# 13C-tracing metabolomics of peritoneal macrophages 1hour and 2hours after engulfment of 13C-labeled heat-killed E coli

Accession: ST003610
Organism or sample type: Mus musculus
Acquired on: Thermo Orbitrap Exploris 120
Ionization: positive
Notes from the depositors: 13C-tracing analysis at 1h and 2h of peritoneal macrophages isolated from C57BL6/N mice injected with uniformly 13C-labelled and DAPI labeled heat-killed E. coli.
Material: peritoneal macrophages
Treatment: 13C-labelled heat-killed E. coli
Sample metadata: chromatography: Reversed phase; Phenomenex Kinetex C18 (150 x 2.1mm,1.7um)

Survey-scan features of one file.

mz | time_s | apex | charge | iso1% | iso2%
81.521 | 33 | 1.1e7 | 1 | 1 | 2
74.531 | 33 | 4.9e6 | - | - | -
95.044 | 33 | 4.2e6 | - | - | -
74.032 | 33 | 3.9e6 | - | - | -
112.087 | 33 | 3.6e6 | - | - | -
102.553 | 33 | 3.0e6 | - | - | -
94.547 | 33 | 2.3e6 | - | - | -
82.537 | 33 | 1.1e8 | 1 | 0 | -
151.035 | 33 | 2.3e7 | 1 | 5 | 15
90.526 | 33 | 1.9e7 | - | - | -
83.536 | 33 | 1.7e7 | - | - | -
83.038 | 33 | 1.4e7 | - | - | -
128.019 | 33 | 9.0e6 | 1 | 3 | 17
110.009 | 33 | 6.0e6 | 1 | 2 | 13
242.000 | 33 | 5.3e6 | 1 | 25 | 27
125.986 | 33 | 5.0e6 | 1 | 3 | -
70.013 | 33 | 4.6e6 | - | - | -
79.018 | 33 | 4.5e6 | - | - | -
123.040 | 33 | 4.4e6 | 1 | 5 | 13
102.034 | 33 | 4.1e6 | - | - | -
94.546 | 33 | 3.8e6 | - | - | -
265.016 | 33 | 3.0e6 | 1 | 22 | 25
152.036 | 33 | 2.9e6 | 1 | 9 | 6
91.543 | 33 | 2.6e6 | - | - | -
167.013 | 33 | 2.1e6 | 1 | 5 | -
223.989 | 33 | 1.7e6 | 1 | 23 | 24
169.046 | 33 | 1.7e6 | 1 | 4 | 16
73.532 | 33 | 3.7e7 | 1 | 0 | -
94.045 | 33 | 2.8e7 | 1 | 1 | -
117.576 | 33 | 1.8e6 | - | - | -
218.150 | 34 | 3.4e6 | 1 | 10 | -
130.086 | 34 | 3.1e6 | 1 | 5 | -
204.134 | 34 | 3.0e6 | 1 | 7 | -
234.145 | 34 | 2.6e6 | 1 | 11 | -
84.081 | 34 | 2.5e6 | 1 | 4 | -
109.579 | 34 | 1.8e6 | - | - | -
262.151 | 34 | 1.7e6 | 1 | 11 | -
147.113 | 34 | 1.6e7 | 1 | 6 | -
133.097 | 34 | 4.3e6 | 1 | 5 | -
175.119 | 34 | 4.1e6 | 1 | 6 | -
156.077 | 34 | 3.1e6 | 1 | 6 | -
191.077 | 34 | 2.7e6 | - | - | -
272.944 | 34 | 2.2e6 | 1 | 10 | 12
169.095 | 34 | 1.9e6 | 1 | 7 | -
566.889 | 35 | 7.3e6 | 1 | 8 | 4
634.876 | 35 | 6.3e6 | 1 | 9 | 3
702.864 | 35 | 5.1e6 | 1 | 10 | 3
770.851 | 35 | 3.7e6 | 1 | 11 | -
838.839 | 35 | 2.7e6 | 1 | 14 | 4
786.825 | 35 | 2.6e6 | 1 | 16 | 6
188.176 | 35 | 2.0e6 | 1 | 10 | -
854.813 | 35 | 1.7e6 | 1 | 19 | -
226.951 | 35 | 5.9e7 | 1 | 3 | 1
90.977 | 35 | 2.0e7 | - | - | -
242.925 | 35 | 1.9e7 | 1 | 3 | 7
158.964 | 35 | 1.5e7 | 1 | 2 | -
430.914 | 35 | 1.3e7 | 1 | 6 | 2
362.926 | 35 | 1.3e7 | 1 | 6 | 2
498.901 | 35 | 8.7e6 | 1 | 7 | 3
378.900 | 35 | 6.8e6 | 1 | 5 | 6
446.888 | 35 | 6.5e6 | 1 | 8 | 7
294.939 | 35 | 5.1e6 | 1 | 4 | -
514.875 | 35 | 4.4e6 | 1 | 9 | 7
582.863 | 35 | 3.5e6 | 1 | 10 | 7
310.913 | 35 | 3.5e6 | - | - | -
189.160 | 35 | 3.4e6 | 1 | 9 | -
718.838 | 35 | 3.4e6 | 1 | 13 | -
650.850 | 35 | 3.4e6 | 1 | 11 | 6
258.899 | 35 | 2.5e6 | - | - | -
174.938 | 35 | 2.5e6 | - | - | -
216.923 | 36 | 8.8e6 | - | - | -
164.930 | 36 | 4.4e6 | - | - | -
232.897 | 36 | 4.0e6 | - | - | -
180.904 | 36 | 2.1e6 | - | - | -
206.055 | 36 | 2.0e6 | - | - | -
96.922 | 36 | 1.7e6 | - | - | -
148.004 | 36 | 3.5e6 | - | - | -
142.948 | 36 | 2.7e6 | - | - | -
80.948 | 36 | 2.4e6 | - | - | -
169.986 | 36 | 4.8e6 | - | - | -
184.073 | 36 | 4.4e6 | 1 | 5 | -
258.110 | 36 | 3.6e6 | 1 | 7 | -
147.077 | 36 | 2.4e6 | - | - | -
134.045 | 36 | 2.4e6 | - | - | -
104.107 | 37 | 6.6e6 | 1 | 7 | -
203.150 | 37 | 2.7e6 | - | - | -
98.984 | 37 | 2.4e6 | - | - | -
104.071 | 37 | 1.7e6 | 1 | 6 | 8
162.112 | 37 | 3.5e7 | 1 | 8 | 1
148.060 | 37 | 5.1e6 | 1 | 10 | 3
249.156 | 37 | 4.1e6 | 1 | 10 | -
116.071 | 37 | 2.9e6 | - | - | -
122.027 | 38 | 2.2e6 | 1 | 2 | 4
164.930 | 38 | 2.2e6 | - | - | -
146.118 | 38 | 1.8e6 | 1 | 7 | -
132.077 | 38 | 1.9e7 | 1 | 4 | 2
337.062 | 38 | 3.2e6 | 1 | 12 | -
331.054 | 38 | 1.8e6 | 1 | 12 | 9
98.984 | 39 | 6.0e6 | - | - | -
348.070 | 39 | 4.2e6 | 1 | 10 | -
247.042 | 39 | 5.2e6 | 1 | 7 | -
130.602 | 39 | 4.0e6 | - | - | -
364.065 | 39 | 3.2e6 | 1 | 9 | -
260.197 | 39 | 2.9e6 | 1 | 12 | -
134.027 | 39 | 2.8e6 | - | - | -
349.054 | 39 | 2.2e6 | - | - | -
338.182 | 39 | 2.0e6 | 1 | 14 | -
144.605 | 39 | 2.6e6 | - | - | -
205.118 | 39 | 2.1e6 | - | - | -
308.091 | 39 | 2.8e7 | 1 | 10 | 4
160.133 | 39 | 1.7e7 | 1 | 9 | -
118.086 | 39 | 1.2e7 | 1 | 6 | 1
330.073 | 39 | 5.5e6 | 1 | 11 | 3
219.134 | 39 | 5.3e6 | 1 | 8 | -
147.594 | 39 | 4.0e6 | - | - | -
246.145 | 39 | 3.1e6 | 1 | 8 | -
175.108 | 39 | 3.0e6 | - | - | -
288.203 | 39 | 2.9e6 | 1 | 11 | -
294.181 | 39 | 2.5e6 | 1 | 15 | -
269.161 | 39 | 2.1e6 | 1 | 13 | -
260.160 | 39 | 2.0e6 | - | - | -
660.773 | 39 | 1.9e6 | - | - | -
204.123 | 40 | 9.7e7 | 1 | 10 | 1
248.149 | 40 | 5.2e6 | 1 | 9 | -
182.081 | 40 | 5.2e6 | 1 | 10 | -
189.123 | 40 | 3.4e6 | - | - | -
137.046 | 40 | 2.9e6 | - | - | -
291.070 | 40 | 2.3e6 | 1 | 12 | -
770.734 | 40 | 1.7e6 | - | - | -
118.086 | 40 | 1.5e7 | 1 | 5 | 1
218.139 | 40 | 3.2e6 | 1 | 12 | 14
261.058 | 40 | 2.0e6 | 1 | 9 | -
142.948 | 40 | 1.9e6 | - | - | -
164.930 | 40 | 1.8e6 | - | - | -
367.991 | 40 | 1.9e6 | 1 | 12 | -
98.984 | 41 | 7.9e6 | - | - | -
123.055 | 41 | 2.6e6 | - | - | -
132.077 | 41 | 7.9e6 | - | - | -
315.080 | 42 | 2.3e7 | 1 | 11 | 2
132.102 | 42 | 1.1e7 | - | - | -
116.071 | 42 | 3.4e6 | - | - | -
126.022 | 42 | 2.2e6 | - | - | -
123.055 | 42 | 4.6e6 | - | - | -
132.102 | 43 | 1.4e7 | - | - | -
293.098 | 43 | 7.8e7 | 1 | 11 | 1
132.102 | 43 | 1.9e7 | - | - | -
346.009 | 44 | 9.4e6 | - | - | -
146.027 | 44 | 1.9e6 | 1 | 6 | 5
86.097 | 44 | 3.5e6 | - | - | -
132.102 | 44 | 2.0e7 | - | - | -
150.058 | 44 | 9.9e6 | 1 | 6 | -
123.055 | 44 | 8.1e6 | 1 | 6 | -
98.512 | 45 | 3.8e6 | - | - | -
182.081 | 46 | 3.5e6 | 1 | 10 | -
123.055 | 46 | 5.0e6 | - | - | -
89.507 | 46 | 2.4e6 | - | - | -
98.512 | 46 | 5.6e6 | - | - | -
99.512 | 47 | 1.7e6 | - | - | -
98.512 | 48 | 6.3e6 | - | - | -
89.507 | 49 | 3.4e6 | - | - | -
132.102 | 49 | 1.4e7 | - | - | -
98.512 | 50 | 7.6e6 | - | - | -
89.507 | 50 | 4.1e6 | - | - | -
98.512 | 51 | 8.1e6 | - | - | -
182.081 | 51 | 2.5e6 | - | - | -
98.512 | 52 | 8.9e6 | - | - | -
132.102 | 52 | 2.7e7 | 1 | 7 | -
110.020 | 53 | 2.2e6 | - | - | -
89.507 | 53 | 5.1e6 | - | - | -
86.097 | 53 | 4.0e6 | 1 | 5 | -
98.512 | 54 | 9.6e6 | - | - | -
99.512 | 54 | 2.0e6 | - | - | -
110.020 | 55 | 2.5e6 | - | - | -
98.512 | 56 | 1.0e7 | - | - | -
98.512 | 57 | 1.0e7 | - | - | -
99.512 | 57 | 1.7e6 | - | - | -
132.102 | 57 | 2.5e7 | 1 | 0 | -
86.097 | 57 | 3.8e6 | - | - | -
98.512 | 59 | 1.1e7 | - | - | -
84.081 | 59 | 1.7e6 | - | - | -
89.507 | 59 | 6.0e6 | - | - | -
89.507 | 60 | 6.5e6 | - | - | -
182.985 | 60 | 1.7e6 | - | - | -
90.526 | 60 | 1.9e6 | - | - | -
189.123 | 60 | 1.8e6 | 1 | 9 | 2
113.964 | 60 | 1.7e6 | - | - | -
98.512 | 60 | 1.0e7 | - | - | -
99.513 | 61 | 1.7e6 | - | - | -
98.512 | 61 | 1.1e7 | - | - | -
89.507 | 62 | 6.4e6 | - | - | -
89.507 | 63 | 6.9e6 | - | - | -
99.513 | 63 | 1.7e6 | - | - | -
110.020 | 64 | 3.3e6 | - | - | -
253.118 | 65 | 1.9e6 | 1 | 14 | -
99.512 | 66 | 1.9e6 | - | - | -
89.507 | 66 | 7.1e6 | - | - | -
110.020 | 66 | 3.4e6 | - | - | -
84.081 | 67 | 1.6e6 | - | - | -
90.526 | 67 | 1.9e6 | - | - | -
113.964 | 67 | 1.8e6 | - | - | -
98.512 | 68 | 1.2e7 | - | - | -
84.081 | 68 | 1.7e6 | - | - | -
141.959 | 69 | 1.7e6 | - | - | -
98.512 | 69 | 1.2e7 | - | - | -
89.507 | 69 | 7.3e6 | - | - | -
99.512 | 69 | 2.0e6 | - | - | -
89.507 | 69 | 7.1e6 | - | - | -
84.081 | 69 | 1.7e6 | - | - | -
98.512 | 71 | 1.2e7 | - | - | -
98.512 | 72 | 1.2e7 | - | - | -
110.020 | 72 | 3.3e6 | - | - | -
113.964 | 72 | 1.8e6 | - | - | -
99.512 | 72 | 1.8e6 | - | - | -
98.512 | 74 | 1.2e7 | - | - | -
182.985 | 74 | 2.0e6 | - | - | -
90.526 | 74 | 1.8e6 | - | - | -
141.959 | 74 | 1.9e6 | - | - | -
99.512 | 75 | 1.9e6 | - | - | -
89.507 | 77 | 7.3e6 | - | - | -
90.526 | 77 | 1.9e6 | - | - | -
98.512 | 78 | 1.2e7 | - | - | -
89.507 | 78 | 7.4e6 | - | - | -
98.512 | 79 | 1.2e7 | - | - | -
182.985 | 80 | 2.0e6 | - | - | -
113.964 | 80 | 1.9e6 | - | - | -
99.512 | 80 | 1.8e6 | - | - | -
98.512 | 80 | 1.2e7 | - | - | -
166.086 | 80 | 1.1e7 | 1 | 10 | 1
89.507 | 80 | 7.4e6 | - | - | -
110.020 | 81 | 3.3e6 | - | - | -
99.512 | 81 | 1.9e6 | - | - | -
98.512 | 82 | 1.3e7 | - | - | -
141.959 | 82 | 2.0e6 | - | - | -
89.507 | 83 | 7.1e6 | - | - | -
90.526 | 84 | 1.8e6 | - | - | -
219.134 | 84 | 1.8e6 | - | - | -
98.512 | 85 | 1.2e7 | - | - | -
89.507 | 86 | 7.0e6 | - | - | -
99.512 | 86 | 1.8e6 | - | - | -
110.020 | 86 | 3.2e6 | - | - | -
90.526 | 86 | 1.8e6 | - | - | -
89.507 | 87 | 6.7e6 | - | - | -
89.507 | 88 | 6.8e6 | - | - | -
219.134 | 88 | 2.3e6 | - | - | -
90.526 | 89 | 1.9e6 | - | - | -
99.512 | 89 | 1.8e6 | - | - | -
219.134 | 90 | 2.7e6 | - | - | -
89.507 | 90 | 6.3e6 | - | - | -
90.526 | 90 | 1.7e6 | - | - | -
89.507 | 91 | 6.7e6 | - | - | -
110.020 | 91 | 3.1e6 | - | - | -
113.964 | 92 | 1.8e6 | - | - | -
90.526 | 92 | 1.7e6 | - | - | -
110.020 | 93 | 3.0e6 | - | - | -
99.512 | 94 | 1.8e6 | - | - | -
89.507 | 94 | 6.7e6 | - | - | -
110.020 | 96 | 3.2e6 | - | - | -
113.964 | 97 | 1.9e6 | - | - | -
99.512 | 97 | 1.8e6 | - | - | -
89.507 | 97 | 7.3e6 | - | - | -
182.985 | 97 | 2.2e6 | - | - | -
141.959 | 97 | 2.0e6 | - | - | -
89.507 | 99 | 7.5e6 | - | - | -
223.108 | 99 | 3.6e6 | 1 | 13 | 1
485.438 | 100 | 2.6e6 | - | - | -
606.546 | 100 | 1.8e6 | - | - | -
606.296 | 100 | 1.7e6 | 2 | 77 | -
485.238 | 100 | 1.7e6 | - | - | -
89.507 | 100 | 7.4e6 | - | - | -
203.139 | 100 | 3.0e6 | 1 | 9 | -
233.150 | 100 | 2.7e6 | 1 | 10 | -
98.512 | 100 | 1.4e7 | - | - | -
89.507 | 100 | 7.9e6 | - | - | -
533.863 | 100 | 3.3e6 | - | - | -
534.064 | 100 | 2.4e6 | - | - | -
667.078 | 100 | 2.4e6 | - | - | -
533.663 | 100 | 2.2e6 | - | - | -
666.827 | 100 | 1.8e6 | 2 | 97 | -
110.020 | 101 | 4.6e6 | - | - | -
243.183 | 101 | 2.6e6 | 2 | 30 | -
256.850 | 101 | 2.1e6 | 3 | 39 | -
660.772 | 101 | 1.7e7 | 1 | 1 | 4
770.733 | 101 | 1.6e7 | - | - | -
660.915 | 101 | 1.6e7 | - | - | -
660.629 | 101 | 1.4e7 | 1 | 4 | 4
770.566 | 101 | 1.3e7 | 3 | 118 | -
661.058 | 101 | 1.1e7 | - | - | -
771.066 | 101 | 1.0e7 | - | - | -
578.301 | 101 | 7.3e6 | - | - | -
578.426 | 101 | 7.1e6 | - | - | -
661.201 | 101 | 6.6e6 | - | - | -
578.176 | 101 | 6.6e6 | 2 | 51 | -
660.486 | 101 | 6.1e6 | 1 | 23 | -
770.399 | 101 | 5.2e6 | 1 | 58 | -
578.551 | 101 | 4.7e6 | - | - | -
924.678 | 101 | 3.7e6 | 1 | 7 | -
661.344 | 101 | 3.5e6 | - | - | -
924.878 | 101 | 3.1e6 | - | - | -
646.626 | 101 | 2.9e6 | - | - | -
578.051 | 101 | 2.8e6 | 1 | 12 | 12
924.478 | 101 | 2.7e6 | 1 | 24 | -
646.769 | 101 | 2.3e6 | - | - | -
646.483 | 101 | 2.2e6 | - | - | -
565.923 | 101 | 2.2e6 | - | - | -
925.079 | 101 | 2.1e6 | - | - | -
566.049 | 101 | 2.0e6 | - | - | -
754.229 | 101 | 1.9e6 | - | - | -
754.062 | 101 | 1.7e6 | 3 | 89 | -
98.512 | 103 | 6.1e6 | - | - | -
508.026 | 103 | 3.5e6 | - | - | -
89.507 | 103 | 3.2e6 | - | - | -
507.775 | 103 | 3.1e6 | 2 | 65 | -
110.020 | 103 | 2.6e6 | - | - | -
279.170 | 107 | 4.8e6 | 1 | 16 | -
111.020 | 107 | 4.6e6 | - | - | -
202.078 | 107 | 4.3e6 | 1 | 15 | -
98.512 | 107 | 3.5e7 | - | - | -
110.020 | 107 | 3.2e7 | - | - | -
260.186 | 107 | 2.3e6 | - | - | -
89.507 | 108 | 1.9e7 | - | - | -
99.512 | 108 | 2.1e6 | - | - | -
98.512 | 108 | 3.4e7 | - | - | -
213.142 | 108 | 3.0e6 | 1 | 11 | -
204.105 | 108 | 2.9e6 | 1 | 8 | -
110.020 | 109 | 3.5e7 | - | - | -
113.964 | 109 | 8.1e6 | - | - | -
97.515 | 109 | 2.0e6 | - | - | -
84.081 | 109 | 1.7e6 | - | - | -
98.512 | 109 | 3.5e7 | - | - | -
141.959 | 109 | 3.7e6 | 1 | 3 | -
110.020 | 109 | 4.5e7 | - | - | -
89.507 | 109 | 2.0e7 | - | - | -
99.014 | 109 | 2.3e6 | - | - | -
111.020 | 110 | 7.2e6 | - | - | -
113.964 | 110 | 8.4e6 | 1 | 3 | -
182.985 | 110 | 8.2e6 | - | - | -
89.507 | 110 | 2.1e7 | - | - | -
110.522 | 110 | 3.9e6 | - | - | -
89.507 | 111 | 2.0e7 | - | - | -
111.020 | 111 | 8.1e6 | - | - | -
99.014 | 111 | 2.0e6 | - | - | -
99.512 | 111 | 2.3e6 | - | - | -
110.020 | 111 | 4.4e7 | - | - | -
89.507 | 111 | 2.0e7 | - | - | -
154.990 | 111 | 9.9e6 | - | - | -
109.023 | 111 | 2.9e6 | - | - | -
89.507 | 112 | 1.9e7 | - | - | -
97.515 | 112 | 1.8e6 | - | - | -
112.018 | 112 | 3.8e6 | - | - | -
110.522 | 112 | 3.7e6 | - | - | -
110.020 | 113 | 4.3e7 | - | - | -
109.101 | 113 | 2.3e6 | 1 | 8 | -
110.020 | 113 | 4.2e7 | - | - | -
98.512 | 113 | 2.6e7 | 1 | 0 | -
109.023 | 114 | 2.6e6 | - | - | -
112.018 | 114 | 4.0e6 | - | - | -
98.512 | 114 | 2.3e7 | - | - | -
111.020 | 114 | 1.0e7 | - | - | -
89.507 | 115 | 1.5e7 | - | - | -
232.137 | 115 | 2.2e6 | 1 | 12 | 5
99.512 | 115 | 2.1e6 | - | - | -
109.023 | 115 | 2.0e6 | - | - | -
98.512 | 116 | 1.4e7 | - | - | -
112.018 | 116 | 3.4e6 | - | - | -
274.274 | 117 | 4.3e6 | 1 | 17 | -
111.020 | 117 | 8.2e6 | 1 | 1 | -
110.020 | 117 | 2.3e7 | - | - | -
429.217 | 119 | 2.1e6 | 1 | 30 | 5
246.152 | 119 | 9.5e6 | 1 | 13 | 5
111.020 | 119 | 6.0e6 | - | - | -
98.512 | 119 | 6.1e6 | - | - | -
89.507 | 119 | 4.7e6 | - | - | -
112.018 | 119 | 2.1e6 | - | - | -
295.227 | 120 | 2.0e6 | 1 | 17 | -
111.020 | 120 | 5.5e6 | - | - | -
353.230 | 120 | 4.2e6 | 1 | 19 | 2
331.248 | 120 | 4.0e6 | 1 | 19 | 2
427.267 | 120 | 7.3e6 | 1 | 22 | 3
111.020 | 121 | 4.6e6 | - | - | -
300.290 | 123 | 1.3e7 | 1 | 20 | 2
282.279 | 123 | 3.6e6 | 1 | 18 | 2
372.311 | 123 | 6.3e6 | 1 | 24 | 2
409.162 | 123 | 1.8e6 | 1 | 24 | 3
353.230 | 124 | 9.3e6 | 1 | 20 | 2
331.248 | 124 | 4.0e6 | 1 | 19 | 2
260.168 | 124 | 2.4e6 | 1 | 14 | 4
304.300 | 124 | 1.7e6 | 1 | 20 | 2
448.342 | 125 | 5.1e6 | 1 | 28 | 5
158.154 | 126 | 1.2e7 | 1 | 10 | -
424.342 | 126 | 1.6e6 | 1 | 25 | 3
300.290 | 126 | 4.9e6 | 1 | 22 | 6
415.212 | 127 | 4.0e7 | 1 | 26 | 4
437.193 | 127 | 3.6e7 | 1 | 26 | 4
432.238 | 127 | 3.4e7 | 1 | 27 | 4
460.270 | 127 | 8.9e6 | 1 | 29 | 4
851.398 | 127 | 7.2e6 | 1 | 55 | 16
846.443 | 127 | 5.1e6 | 1 | 51 | 16
453.168 | 127 | 4.2e6 | 1 | 26 | 7
483.249 | 127 | 2.3e6 | 1 | 30 | 5
483.340 | 128 | 1.8e6 | 2 | 47 | -
